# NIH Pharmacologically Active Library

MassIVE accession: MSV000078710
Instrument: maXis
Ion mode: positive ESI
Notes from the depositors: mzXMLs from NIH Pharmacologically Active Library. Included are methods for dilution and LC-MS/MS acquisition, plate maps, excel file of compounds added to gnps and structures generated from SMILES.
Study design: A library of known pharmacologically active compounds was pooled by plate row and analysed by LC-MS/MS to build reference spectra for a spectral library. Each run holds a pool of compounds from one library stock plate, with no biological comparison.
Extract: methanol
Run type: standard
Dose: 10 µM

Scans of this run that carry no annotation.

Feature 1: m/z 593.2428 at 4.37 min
strong (>30%): 361.109 379.124
medium (5-30%): 184.128 248.151 262.055 291.112 342.766 344.257 359.100 362.113 378.764 380.125
weak (<5%): 271.063 302.037

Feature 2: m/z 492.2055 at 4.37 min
strong (>30%): 361.110 379.124
medium (5-30%): 81.091 129.106 250.033 292.020 314.051 321.106 333.081 334.098 339.098 341.107 362.116 380.125

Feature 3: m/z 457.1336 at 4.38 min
strong (>30%): 361.112 379.121 380.126
medium (5-30%): 278.037 284.057 293.068 299.055 316.214 321.087 321.092 322.103 333.083 339.087 341.112

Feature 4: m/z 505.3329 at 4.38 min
strong (>30%): 505.328
medium (5-30%): 158.900 193.094 207.867 241.132 276.324 297.802 300.708 321.823 347.848 349.312 349.975 386.265 437.347

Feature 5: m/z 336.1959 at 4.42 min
strong (>30%): 128.048 129.070 146.059 201.068 225.065 261.120 284.200 286.147
medium (5-30%): 120.082 173.066 242.094 262.184 266.189 277.142

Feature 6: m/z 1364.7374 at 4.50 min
strong (>30%): 693.372 694.376
medium (5-30%): 695.371

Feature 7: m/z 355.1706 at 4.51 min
strong (>30%): 138.125 146.058 150.129 152.994 181.988 280.043
medium (5-30%): 134.143 154.035 209.163 255.049 282.062 284.194 298.049 311.218

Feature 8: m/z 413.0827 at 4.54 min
strong (>30%): 395.072 396.073
medium (5-30%): 280.036 297.986 300.002 307.017 307.055 328.039 340.107 368.040 377.059 397.068 398.066 413.079

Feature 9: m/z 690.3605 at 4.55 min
strong (>30%): 264.075 292.066 424.292 425.292 441.153 455.161 521.307
medium (5-30%): 247.049 293.069 309.101 442.165 456.173 537.268 564.311

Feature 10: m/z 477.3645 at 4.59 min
strong (>30%): 250.177 266.151 267.149
medium (5-30%): 115.050 131.044 157.843 196.941 203.063 210.132 249.112 249.266 251.122 297.212 475.572

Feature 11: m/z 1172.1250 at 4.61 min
strong (>30%): 251.124
medium (5-30%): 165.142 226.018 227.139 249.112 249.747 252.130 301.209 401.923 616.814 632.789 715.172 852.594 943.984

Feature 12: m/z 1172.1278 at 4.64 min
strong (>30%): 251.122
medium (5-30%): 110.100 203.068 250.186 252.127 721.782 725.326 756.306 756.958 779.498 783.677 943.452 943.990 944.969

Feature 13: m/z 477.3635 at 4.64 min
strong (>30%): 250.176 251.182
medium (5-30%): 62.979 118.871 193.091 202.810 213.012 238.140 251.127 252.122 253.133 267.154 303.878 475.315

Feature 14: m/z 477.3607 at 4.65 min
strong (>30%): 250.176 251.179
medium (5-30%): 100.013 123.114 180.905 189.115 210.126 228.936 252.194 255.097 307.239 312.030 313.212 359.953

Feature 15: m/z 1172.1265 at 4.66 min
strong (>30%): 122.961 132.986 251.122 252.127 943.971 944.012
medium (5-30%): 249.113 371.187 705.877 763.665 784.687 822.127 863.783 966.004

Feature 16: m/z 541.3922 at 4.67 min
strong (>30%): 111.982 118.089 168.973 246.921 266.140 357.940 368.103 385.476 386.449 417.303 433.946 454.999 474.973 509.958

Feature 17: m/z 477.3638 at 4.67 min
strong (>30%): 250.176
medium (5-30%): 111.091 113.029 158.883 171.935 191.220 194.035 250.219 251.183 304.041 404.838 417.254 426.029 471.790

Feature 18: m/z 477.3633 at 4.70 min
strong (>30%): 250.177
medium (5-30%): 105.064 158.098 171.138 223.078 247.137 251.183 252.178 271.004 283.879 285.088 338.147 345.902 409.174

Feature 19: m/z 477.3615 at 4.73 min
strong (>30%): 118.923 147.116 212.107 250.176 261.041 274.129 277.136 355.260 356.260 411.222 429.230 430.229 447.247 465.250

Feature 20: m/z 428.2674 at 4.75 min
strong (>30%): 121.110 131.082 133.095 145.102 147.113 213.153 239.185 355.155 355.262 393.211 394.208 411.215 412.221
medium (5-30%): 248.177

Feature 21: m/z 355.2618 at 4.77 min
strong (>30%): 105.068 107.086 119.084 133.101 145.100 157.102 159.113 160.118 169.100 171.111 239.179 247.164 254.194 355.257

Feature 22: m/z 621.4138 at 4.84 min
strong (>30%): 621.416
medium (5-30%): 148.923 162.973 273.177 289.721 324.926 329.962 374.157 396.115 408.088 494.175 517.994 563.991 619.195

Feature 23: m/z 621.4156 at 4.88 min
strong (>30%): 621.416
weak (<5%): 305.835 323.218 351.145 404.862 421.930 445.699 447.283 486.533 503.149 515.479 531.151 563.585 588.750

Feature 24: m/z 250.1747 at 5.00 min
strong (>30%): 106.063 147.056 163.136 191.041 192.177 248.236
medium (5-30%): 45.937 121.093 175.060 176.143 191.162 192.861 217.967 218.047

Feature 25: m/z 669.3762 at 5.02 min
strong (>30%): 129.985 132.903 135.000 225.060 242.086 272.119 281.306 383.750 416.153 433.188 436.209 551.259 570.307 669.370

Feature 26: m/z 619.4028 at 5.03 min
strong (>30%): 371.018 383.856 418.821 544.188 619.400
medium (5-30%): 131.070 260.935 277.199 279.094 286.185 295.184 323.156 375.899 466.917

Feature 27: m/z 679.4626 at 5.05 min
strong (>30%): 679.461
medium (5-30%): 139.068 341.912 345.196 382.068 426.888 427.797 431.841 437.209 462.866 480.672 523.386 559.011 641.969

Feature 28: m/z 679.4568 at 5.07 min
strong (>30%): 679.460
medium (5-30%): 261.131 273.167 428.789 458.956 519.055 526.066 527.775 629.379 677.196
weak (<5%): 177.065 262.242 362.878 388.141

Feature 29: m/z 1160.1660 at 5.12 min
strong (>30%): 239.160 240.164
medium (5-30%): 241.119 243.111 321.220 342.232 665.721 800.004 816.027 889.601 940.576 943.992 944.829 944.988

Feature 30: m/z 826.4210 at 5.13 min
strong (>30%): 138.130 146.097 217.051 242.085 251.221 267.188 294.179 367.274 368.279 415.186 486.832 725.354 726.336
medium (5-30%): 580.299

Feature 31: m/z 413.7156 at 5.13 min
strong (>30%): 128.047 129.054 146.059 156.040 157.042 173.070 174.053 175.053 225.057 266.185 267.190 270.089 311.219 367.277

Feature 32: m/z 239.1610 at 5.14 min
strong (>30%): 105.064 120.081 156.081 158.930 171.107 185.110 197.108 219.165 226.150 227.118
medium (5-30%): 170.818 184.099

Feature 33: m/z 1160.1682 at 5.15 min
strong (>30%): 239.161 943.999 944.025
medium (5-30%): 136.128 236.971 237.180 419.224 490.360 584.038 884.243 909.840 1003.264 1104.843 1144.692

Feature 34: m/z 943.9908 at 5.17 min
strong (>30%): 150.992 235.176 240.934 241.094 269.126 278.210 339.165 437.172 439.188 489.210 532.137 597.297 674.986 943.992

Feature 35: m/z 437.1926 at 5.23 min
strong (>30%): 437.191
medium (5-30%): 119.084 135.080 303.121
weak (<5%): 112.972 125.011 144.031 158.998 160.036 161.035 170.976 214.048 221.028 259.064

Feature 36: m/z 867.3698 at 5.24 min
strong (>30%): 453.166 454.166
medium (5-30%): 187.130 336.330 417.652 430.695 433.728 437.189 440.206 441.916 455.167 456.179 609.165 625.439

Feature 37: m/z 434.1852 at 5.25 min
strong (>30%): 105.076 119.083 138.030 159.078 166.041 231.954 259.029 284.211 291.172 303.118 311.882 341.386 346.798
medium (5-30%): 218.920

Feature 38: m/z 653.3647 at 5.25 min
strong (>30%): 437.190 438.196
medium (5-30%): 136.010 208.936 312.800 323.883 368.889 426.274 439.192 471.876 480.105 492.870 527.089 559.401

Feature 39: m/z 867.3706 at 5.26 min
strong (>30%): 282.205 437.202 453.167 454.170 455.170
medium (5-30%): 302.184 383.092 415.860 425.926 432.221 517.103 583.139 632.754 687.433

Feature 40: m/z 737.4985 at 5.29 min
strong (>30%): 737.504
medium (5-30%): 237.112 244.942 307.082 368.794 382.442 437.195 467.154 488.480 489.026 601.127 638.937 687.715 719.742

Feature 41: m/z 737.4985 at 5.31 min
strong (>30%): 737.503
medium (5-30%): 132.981 254.980 272.947 310.839 317.894 372.219 390.065 450.134 450.278 493.318 496.257 500.389 556.501

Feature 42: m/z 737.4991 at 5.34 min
strong (>30%): 737.499
medium (5-30%): 168.944 277.136 374.881 375.101 385.198 387.162 446.901 487.930 489.078 529.601 641.652 654.298 735.474

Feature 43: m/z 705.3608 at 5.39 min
strong (>30%): 293.204 332.991 343.334 403.221 412.090 437.193 438.205 545.099 583.500 655.372
medium (5-30%): 264.092 290.165 383.123 429.132

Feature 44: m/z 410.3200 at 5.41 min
strong (>30%): 123.114 132.938 138.065 145.907 188.850 204.045 213.021 217.169 257.816 263.995 289.165 342.258 374.261 410.324

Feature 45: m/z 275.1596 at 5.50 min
strong (>30%): 59.915 108.999 120.084 125.932 130.830 162.136 184.107 191.165 195.928 198.930 211.041 217.947 234.944 254.904

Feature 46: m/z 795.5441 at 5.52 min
strong (>30%): 323.147 795.543
medium (5-30%): 317.142 379.101 393.153 400.090 459.195 579.084 593.063 659.347 734.333 762.565 785.635 793.392

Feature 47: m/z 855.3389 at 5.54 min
strong (>30%): 439.162 441.160
medium (5-30%): 379.145 440.164 442.159 457.173 458.176 459.169
weak (<5%): 437.190

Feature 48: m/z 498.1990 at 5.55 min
strong (>30%): 98.972 133.102 212.127 292.825 315.147 339.153 395.156 431.131 439.168 456.121 457.109 473.137 475.136 493.143

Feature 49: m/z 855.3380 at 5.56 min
strong (>30%): 439.163 440.165 441.160
medium (5-30%): 437.189 442.164 457.173 458.178 459.170

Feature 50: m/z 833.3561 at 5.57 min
strong (>30%): 417.181 419.176
medium (5-30%): 147.115 175.109 277.155 279.174 313.134 314.140 315.145 321.185 357.161 359.155 418.183 420.177

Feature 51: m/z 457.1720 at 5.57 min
strong (>30%): 126.051 134.097 139.056 162.942 196.048 218.085 233.135 241.926 263.137 279.167 282.228 315.153 322.241 417.205

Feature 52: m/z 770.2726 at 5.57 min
strong (>30%): 354.096 355.098 356.094
medium (5-30%): 184.056 185.080 270.764 292.114 298.033 353.152 357.094 372.101 437.190 439.160 440.164

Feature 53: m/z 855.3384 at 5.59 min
strong (>30%): 439.162 440.161 441.159
medium (5-30%): 233.062 257.091 350.292 431.125 437.191 439.764 457.177 457.231 459.174 657.162 678.445

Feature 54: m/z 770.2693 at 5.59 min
strong (>30%): 298.037 354.091 355.104 356.088 439.169
medium (5-30%): 143.830 212.902 226.944 283.869 339.081 352.086 356.815 359.108 435.459

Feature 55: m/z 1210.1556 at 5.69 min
strong (>30%): 233.091 289.152
medium (5-30%): 90.970 158.963 244.189 290.157 307.168 308.150 335.156 577.859 778.988 784.626 823.807 915.836

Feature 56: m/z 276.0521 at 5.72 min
strong (>30%): 108.005 116.922 123.046 126.014 153.140 154.018 156.018 166.055 173.114 192.011 198.929 216.949
medium (5-30%): 163.006 185.129

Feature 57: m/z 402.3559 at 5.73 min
strong (>30%): 283.263
medium (5-30%): 105.070 151.000 154.812 171.031 212.159 224.883 284.265 287.121 288.087 296.279 296.306 300.888 400.225

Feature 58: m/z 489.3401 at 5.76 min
strong (>30%): 489.337
medium (5-30%): 75.916 159.114 194.107 208.933 302.066 303.701 313.040 314.824 334.402 337.002 348.179 402.854 428.843

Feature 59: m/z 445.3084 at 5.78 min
strong (>30%): 119.954 161.139 209.111 210.984 218.894 233.044 240.036 250.937 258.149 300.715 305.028 389.759 408.245 445.309

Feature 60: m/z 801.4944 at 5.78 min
strong (>30%): 277.928 801.490
medium (5-30%): 100.999 218.270 267.067 275.148 290.168 334.322 350.150 384.121 413.251 425.125 446.325 453.061

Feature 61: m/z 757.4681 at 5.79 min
strong (>30%): 757.473
medium (5-30%): 169.071 227.881 245.051 257.133 267.051 321.028 342.778 374.932 420.097 422.978 432.797 546.880 754.526

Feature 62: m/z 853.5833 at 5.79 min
strong (>30%): 809.005 853.574
medium (5-30%): 240.919 248.908 329.236 332.077 431.692 490.246 550.853 591.755 644.681 735.704 748.054 752.104

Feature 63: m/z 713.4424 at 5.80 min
strong (>30%): 407.185 713.443
medium (5-30%): 140.081 183.098 200.927 314.853 375.200 385.238 391.185 401.868 478.319 504.834 569.878 574.310

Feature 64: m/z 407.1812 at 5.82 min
strong (>30%): 288.881 306.782 407.183
medium (5-30%): 133.061 144.079 152.088 155.005 195.065 209.993 245.120 256.913 298.851 317.234 359.259

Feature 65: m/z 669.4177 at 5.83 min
strong (>30%): 669.415
medium (5-30%): 133.057 138.123 225.041 283.045 297.143 324.884 348.209 371.866 407.177 419.220 435.220 460.788 667.422

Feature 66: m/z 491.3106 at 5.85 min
strong (>30%): 257.151
medium (5-30%): 109.104 175.991 236.177 258.161 263.142 267.057 269.156 275.158 281.146 282.158 324.701 367.053 374.246

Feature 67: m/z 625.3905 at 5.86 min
strong (>30%): 625.392
medium (5-30%): 155.072 184.959 232.094 240.758 245.098 291.224 350.116 351.168 357.887 408.921 467.107 506.015 615.564

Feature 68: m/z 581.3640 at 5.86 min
strong (>30%): 581.362
medium (5-30%): 112.051 155.068 170.981 171.057 195.956 202.074 214.132 215.091 255.132 301.109 337.119 337.192 540.600

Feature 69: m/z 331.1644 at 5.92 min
strong (>30%): 149.097 219.038
medium (5-30%): 109.061 121.097 122.058 151.107 152.122 170.974 215.886 221.046 236.833 240.266 275.112 286.855

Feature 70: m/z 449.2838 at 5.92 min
strong (>30%): 174.142 449.287
medium (5-30%): 103.033 241.166 250.184 302.339 307.148 323.393 333.264 351.291 377.201 387.154 391.123 447.297

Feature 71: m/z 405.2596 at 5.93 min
strong (>30%): 405.255
medium (5-30%): 105.067 133.064 134.062 135.113 147.119 172.110 211.878 224.916 277.152 293.143 300.142 324.238 336.925

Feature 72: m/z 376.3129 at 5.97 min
strong (>30%): 61.007 102.091 123.118 155.092 184.166 199.148 202.102 248.920 302.200 311.190 311.293 312.294 335.046 368.353

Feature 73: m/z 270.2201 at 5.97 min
strong (>30%): 171.103 270.218
medium (5-30%): 87.941 107.085 119.082 122.089 150.917 155.065 156.076 157.088 168.919 184.110 208.071 225.041

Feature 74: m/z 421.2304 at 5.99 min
strong (>30%): 146.983 221.052 234.194 287.995 321.141 406.200 419.172
medium (5-30%): 165.081 242.190 288.773 319.130 336.063 391.005 398.678

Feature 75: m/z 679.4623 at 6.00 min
strong (>30%): 136.919 137.059 190.929 208.979 260.925 299.109 337.122 353.173 355.151 378.307 438.955 497.273 551.338 615.341

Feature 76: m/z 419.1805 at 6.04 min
strong (>30%): 161.098 241.128 419.179
medium (5-30%): 58.085 108.924 109.063 132.081 158.058 172.034 254.910 291.122 293.112 293.135 303.836

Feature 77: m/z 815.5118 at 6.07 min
strong (>30%): 815.510
medium (5-30%): 182.939 187.054 199.103 221.881 304.892 385.964 388.067 436.228 565.837 583.860 711.006 760.906 813.141

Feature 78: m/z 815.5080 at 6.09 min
strong (>30%): 815.509
medium (5-30%): 200.107 244.123 281.180 374.019 403.245 518.738 579.181 649.602 662.730 729.401 757.457 758.646 791.806

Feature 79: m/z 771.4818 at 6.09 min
strong (>30%): 771.478
medium (5-30%): 128.038 185.078 226.953 257.133 287.138 347.021 347.155 444.061 528.713 685.381 686.387 711.314 767.581

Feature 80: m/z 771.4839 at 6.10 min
strong (>30%): 771.478
medium (5-30%): 177.107 214.115 254.958 261.975 331.174 349.309 362.283 448.245 486.217 511.159 614.715 685.384 736.676

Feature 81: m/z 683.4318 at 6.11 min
strong (>30%): 683.430
medium (5-30%): 171.057 183.098 223.128 243.114 259.116 271.146 273.118 352.889 414.875 555.066 597.319 598.317 681.378

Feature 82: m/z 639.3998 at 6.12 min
strong (>30%): 639.403
medium (5-30%): 156.080 221.043 259.119 259.164 265.086 293.231 304.135 304.962 325.149 337.112 451.800 553.285 615.209

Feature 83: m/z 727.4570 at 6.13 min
strong (>30%): 727.457
medium (5-30%): 215.097 641.340 641.376
weak (<5%): 127.029 139.075 291.217 301.122 345.203 383.805 493.309 507.274 567.286 641.823

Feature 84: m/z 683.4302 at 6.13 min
strong (>30%): 683.431
medium (5-30%): 127.034 199.092 200.102 597.324
weak (<5%): 232.091 257.139 271.155 327.054 371.176 517.270 569.365 606.286 644.342

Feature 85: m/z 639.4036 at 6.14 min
strong (>30%): 639.405
medium (5-30%): 108.884 155.063 186.086 218.100 271.073 301.142 305.139 361.189 375.199 389.892 553.298 609.544 613.354

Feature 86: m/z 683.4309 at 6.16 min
strong (>30%): 683.432
medium (5-30%): 129.989 133.071 199.097 259.119 261.044 287.142 301.143 341.243 405.156 464.250 464.898
weak (<5%): 169.084 383.150

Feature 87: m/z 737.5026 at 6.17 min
strong (>30%): 737.501
medium (5-30%): 90.979 223.824 273.134 324.855 394.160 394.844 396.218 414.672 418.825 512.762 517.677 696.023 701.495

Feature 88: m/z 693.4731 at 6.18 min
strong (>30%): 693.472
medium (5-30%): 109.105 228.903 290.898 376.193 419.179 469.821 475.177 525.293 631.128 679.851 688.801 691.446
weak (<5%): 402.187

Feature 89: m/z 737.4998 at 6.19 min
strong (>30%): 737.503
medium (5-30%): 135.000 253.118 307.134 373.234 417.250 447.086 469.389 513.136 522.694 547.020 590.129 632.639 735.451

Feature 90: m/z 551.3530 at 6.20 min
strong (>30%): 551.351
medium (5-30%): 111.041 199.089 271.147 465.241
weak (<5%): 229.087 259.119 281.180 287.172 302.990 311.201 362.170 388.993 402.938

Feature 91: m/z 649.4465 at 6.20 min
strong (>30%): 649.445
weak (<5%): 133.982 148.082 191.066 221.908 262.023 360.327 363.106 365.142 370.214 429.767 470.740 488.797 521.334
